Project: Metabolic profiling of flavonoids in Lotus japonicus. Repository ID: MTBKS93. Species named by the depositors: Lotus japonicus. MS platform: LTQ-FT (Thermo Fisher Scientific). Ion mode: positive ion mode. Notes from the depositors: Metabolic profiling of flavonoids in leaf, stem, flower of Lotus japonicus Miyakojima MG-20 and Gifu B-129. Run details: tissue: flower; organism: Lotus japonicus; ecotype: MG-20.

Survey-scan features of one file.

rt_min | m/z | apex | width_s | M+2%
17.87 | 1123.6146 | 3.1e5 | 5 | -
17.89 | 1123.6427 | 3.6e5 | 11 | -
17.90 | 284.1097 | 2.3e5 | 3 | -
17.93 | 235.1814 | 1.4e5 | 3 | -
17.98 | 311.0717 | 1.9e5 | 3 | -
17.98 | 609.2664 | 1.4e5 | 4 | -
18.00 | 1123.6365 | 3.3e5 | 6 | -
18.14 | 425.1918 | 6.0e5 | 10 | -
18.17 | 609.2664 | 1.6e5 | 6 | -
18.18 | 426.1951 | 1.3e5 | 9 | -
18.22 | 1123.6384 | 3.5e5 | 7 | -
18.31 | 609.2544 | 2.0e5 | 4 | -
18.36 | 609.2637 | 1.7e5 | 4 | -
18.47 | 609.2719 | 1.4e5 | 3 | -
18.55 | 587.2443 | 1.7e5 | 10 | -
18.58 | 609.2620 | 1.7e5 | 4 | -
18.67 | 1123.6041 | 3.2e5 | 5 | -
18.73 | 1124.6413 | 2.0e5 | 5 | -
18.81 | 1124.7408 | 2.8e5 | 3 | -
18.84 | 530.2026 | 1.4e5 | 3 | -
18.85 | 425.1916 | 1.3e5 | 12 | -
18.86 | 298.0693 | 2.0e5 | 4 | -
18.89 | 408.6416 | 3.1e5 | 3 | -
18.91 | 667.7449 | 2.0e5 | 20 | -
18.92 | 277.1393 | 4.3e5 | 23 | -
18.93 | 282.0936 | 1.1e6 | 3 | -
18.94 | 519.2183 | 2.9e5 | 15 | -
18.95 | 1123.6344 | 3.2e5 | 4 | -
18.95 | 541.2002 | 3.2e5 | 22 | 4
18.95 | 538.1917 | 2.2e5 | 22 | -
18.96 | 298.0685 | 1.9e5 | 11 | -
18.97 | 546.1779 | 1.5e5 | 19 | -
19.01 | 1123.6425 | 3.4e5 | 2 | -
19.03 | 408.6392 | 2.0e5 | 3 | -
19.09 | 1123.6315 | 2.5e5 | 5 | -
19.09 | 609.2702 | 1.5e5 | 5 | -
19.16 | 609.2676 | 2.1e5 | 3 | -
19.23 | 1123.6082 | 2.6e5 | 4 | -
19.23 | 235.1817 | 1.2e5 | 4 | -
19.27 | 1123.6420 | 3.1e5 | 2 | -
19.32 | 235.1779 | 1.6e5 | 3 | -
19.46 | 545.6722 | 2.1e5 | 3 | -
19.48 | 416.6236 | 1.5e5 | 2 | -
19.51 | 1124.6446 | 2.0e5 | 5 | -
19.59 | 546.1779 | 1.9e5 | 25 | -
19.61 | 260.1137 | 4.4e6 | 3 | -
19.63 | 519.2182 | 1.7e6 | 15 | 2
19.63 | 536.2448 | 1.7e5 | 19 | -
19.63 | 259.6092 | 1.5e5 | 8 | -
19.66 | 422.1652 | 4.8e5 | 12 | -
19.66 | 277.1393 | 7.3e5 | 25 | -
19.66 | 298.0686 | 1.8e5 | 27 | -
19.67 | 1123.6369 | 3.0e5 | 4 | -
19.69 | 260.1200 | 6.1e6 | 3 | -
19.69 | 261.1117 | 6.8e5 | 4 | -
19.70 | 378.0340 | 1.2e5 | 3 | -
19.74 | 541.2001 | 4.0e5 | 26 | -
19.74 | 282.0946 | 3.5e5 | 26 | -
19.75 | 538.1916 | 5.2e5 | 26 | -
19.90 | 550.6773 | 1.2e5 | 3 | -
19.92 | 609.2703 | 1.6e5 | 3 | -
19.98 | 376.0388 | 2.0e5 | 3 | -
19.99 | 609.2725 | 1.9e5 | 3 | -
20.04 | 261.1144 | 2.1e5 | 3 | -
20.12 | 1123.6420 | 5.1e5 | 4 | -
20.12 | 609.2707 | 1.5e5 | 3 | -
20.18 | 282.0950 | 2.8e5 | 3 | -
20.23 | 609.2723 | 1.5e5 | 3 | -
20.27 | 1123.6489 | 4.2e5 | 3 | -
20.67 | 260.1135 | 1.1e6 | 3 | -
20.67 | 609.2684 | 1.6e5 | 6 | -
20.71 | 1123.6443 | 3.9e5 | 6 | -
20.82 | 260.1123 | 8.5e5 | 3 | -
20.84 | 271.1859 | 1.2e5 | 3 | -
20.89 | 260.1114 | 9.4e5 | 3 | -
20.90 | 609.2641 | 1.5e5 | 4 | -
20.93 | 260.1110 | 5.1e5 | 3 | -
20.96 | 609.2694 | 1.5e5 | 5 | -
20.98 | 271.1883 | 1.4e5 | 3 | -
20.99 | 260.1143 | 5.3e5 | 3 | -
21.12 | 1123.6420 | 2.4e5 | 5 | -
21.23 | 609.2677 | 1.4e5 | 3 | -
21.37 | 609.2692 | 1.6e5 | 4 | -
21.43 | 235.1812 | 1.3e5 | 3 | -
21.45 | 260.1140 | 7.4e5 | 3 | -
21.45 | 1123.6369 | 4.4e5 | 6 | -
21.50 | 260.1141 | 6.9e5 | 3 | -
21.65 | 609.2667 | 2.0e5 | 4 | -
21.71 | 235.1810 | 2.2e5 | 3 | -
21.74 | 1118.7213 | 2.3e5 | 9 | 23
21.78 | 271.1903 | 1.2e5 | 3 | -
21.79 | 1139.6502 | 1.4e5 | 145 | -
21.79 | 224.1879 | 1.2e5 | 3 | -
21.82 | 609.2632 | 1.6e5 | 4 | -
21.98 | 260.1126 | 4.7e5 | 3 | -
22.20 | 609.2668 | 1.4e5 | 3 | -
22.20 | 235.1798 | 1.3e5 | 4 | -
22.51 | 411.6613 | 1.7e5 | 3 | -
22.60 | 610.2839 | 1.2e5 | 66 | -
22.61 | 300.0842 | 2.3e5 | 7 | -
22.67 | 542.2230 | 3.9e5 | 24 | -
22.69 | 284.1103 | 4.9e5 | 20 | -
22.70 | 280.1591 | 4.2e5 | 3 | -
22.70 | 279.1549 | 7.6e5 | 19 | -
22.72 | 523.2496 | 1.9e6 | 14 | 2
22.72 | 672.7840 | 3.3e5 | 21 | -
22.72 | 424.1812 | 1.9e5 | 14 | -
22.73 | 545.2315 | 6.1e5 | 18 | -
22.73 | 550.2092 | 2.2e5 | 25 | -
22.73 | 261.6250 | 1.7e5 | 14 | -
22.73 | 540.2762 | 1.3e5 | 19 | -
22.82 | 300.0841 | 5.1e5 | 12 | -
22.82 | 789.2080 | 1.6e5 | 8 | -
22.85 | 260.1092 | 3.4e5 | 4 | -
22.91 | 260.1121 | 5.0e5 | 3 | -
22.99 | 1123.6462 | 4.7e5 | 3 | -
22.99 | 474.1640 | 1.4e5 | 5 | -
23.06 | 378.0349 | 1.5e5 | 3 | -
23.13 | 789.2079 | 2.3e5 | 8 | 12
23.14 | 1123.6408 | 3.6e5 | 4 | -
23.27 | 1123.6446 | 3.0e5 | 4 | -
23.31 | 609.2648 | 1.3e5 | 2 | -
23.40 | 416.1526 | 1.5e5 | 10 | -
23.41 | 411.1972 | 2.0e5 | 10 | -
23.58 | 1123.6513 | 4.0e5 | 3 | -
23.83 | 260.1124 | 3.0e5 | 3 | -
23.88 | 1123.6461 | 2.6e5 | 2 | -
23.94 | 1123.6357 | 3.3e5 | 4 | -
23.94 | 609.2692 | 1.4e5 | 3 | -
24.03 | 260.1131 | 2.9e5 | 3 | -
24.10 | 271.1876 | 1.6e5 | 3 | -
24.11 | 1123.6316 | 3.6e5 | 5 | -
24.13 | 609.2684 | 2.1e5 | 3 | -
24.17 | 1123.6448 | 2.8e5 | 3 | -
24.17 | 279.1538 | 1.6e5 | 3 | -
24.22 | 609.2683 | 1.5e5 | 3 | -
24.28 | 277.1412 | 1.2e5 | 3 | -
24.29 | 773.2129 | 3.9e5 | 8 | 8
24.31 | 1123.6403 | 3.5e5 | 6 | -
24.31 | 609.2691 | 1.7e5 | 3 | -
24.50 | 260.1136 | 2.5e5 | 3 | -
24.50 | 609.2718 | 1.2e5 | 3 | -
24.58 | 271.1882 | 1.7e5 | 3 | -
24.60 | 1139.6502 | 2.0e5 | 151 | -
24.62 | 205.0968 | 1.7e5 | 5 | -
24.63 | 609.2656 | 1.6e5 | 4 | -
24.66 | 260.1137 | 2.0e5 | 3 | -
24.66 | 205.0970 | 2.0e5 | 6 | -
24.66 | 409.1869 | 1.6e5 | 9 | -
24.72 | 799.2551 | 1.6e5 | 17 | 11
24.80 | 271.1868 | 1.3e5 | 3 | -
24.83 | 1123.6016 | 2.9e5 | 5 | -
24.99 | 595.1655 | 1.7e5 | 54 | -
25.02 | 271.1885 | 1.4e5 | 3 | -
25.06 | 260.1130 | 2.1e5 | 3 | -
25.08 | 613.1760 | 1.4e5 | 54 | -
25.14 | 609.2683 | 1.5e5 | 3 | -
25.25 | 260.1129 | 2.8e5 | 3 | -
25.36 | 260.1132 | 2.3e5 | 3 | -
25.41 | 271.1893 | 2.0e5 | 3 | -
25.41 | 1139.5755 | 1.3e5 | 3 | -
25.44 | 1123.6448 | 3.6e5 | 2 | -
25.58 | 260.1115 | 2.8e5 | 3 | -
25.61 | 609.2666 | 2.1e5 | 5 | -
25.66 | 260.1126 | 3.2e5 | 3 | -
25.72 | 1123.6390 | 3.0e5 | 6 | -
25.72 | 609.2688 | 1.6e5 | 4 | -
25.94 | 235.1798 | 1.7e5 | 3 | -
26.05 | 1123.6390 | 3.6e5 | 2 | -
26.19 | 271.1858 | 1.3e5 | 3 | -
26.21 | 1123.6444 | 3.3e5 | 3 | -
26.25 | 271.1852 | 1.5e5 | 4 | -
26.45 | 789.2078 | 1.6e5 | 8 | 9
26.50 | 1123.6298 | 4.7e5 | 3 | -
26.57 | 627.1553 | 1.3e5 | 9 | -
26.58 | 1123.6460 | 3.6e5 | 4 | -
26.62 | 786.1654 | 1.4e5 | 8 | -
26.63 | 609.2690 | 1.7e5 | 3 | -
26.85 | 1123.6455 | 4.3e5 | 4 | -
26.96 | 1123.6037 | 2.2e5 | 4 | -
27.00 | 1123.6415 | 4.7e5 | 6 | -
27.00 | 609.2591 | 1.6e5 | 7 | -
27.10 | 1123.6380 | 3.1e5 | 3 | -
27.18 | 260.1095 | 1.9e5 | 4 | -
27.18 | 613.1760 | 1.5e5 | 57 | -
27.21 | 1123.6458 | 2.8e5 | 2 | -
27.24 | 260.1115 | 1.6e5 | 2 | -
27.39 | 1123.6396 | 5.8e5 | 3 | -
27.41 | 609.2694 | 1.8e5 | 4 | -
27.42 | 595.1655 | 2.3e5 | 65 | -
27.43 | 368.0946 | 3.3e5 | 3 | -
27.43 | 346.1128 | 3.1e5 | 13 | -
27.46 | 363.1397 | 3.0e5 | 12 | -
27.47 | 260.1095 | 3.3e5 | 3 | -
27.47 | 1139.6192 | 1.3e5 | 5 | -
27.48 | 775.2194 | 2.9e5 | 22 | 5
27.49 | 260.1119 | 2.2e5 | 3 | -
27.53 | 1123.6430 | 3.9e5 | 3 | -
27.53 | 271.1867 | 1.5e5 | 3 | -
27.64 | 449.1075 | 1.3e5 | 8 | -
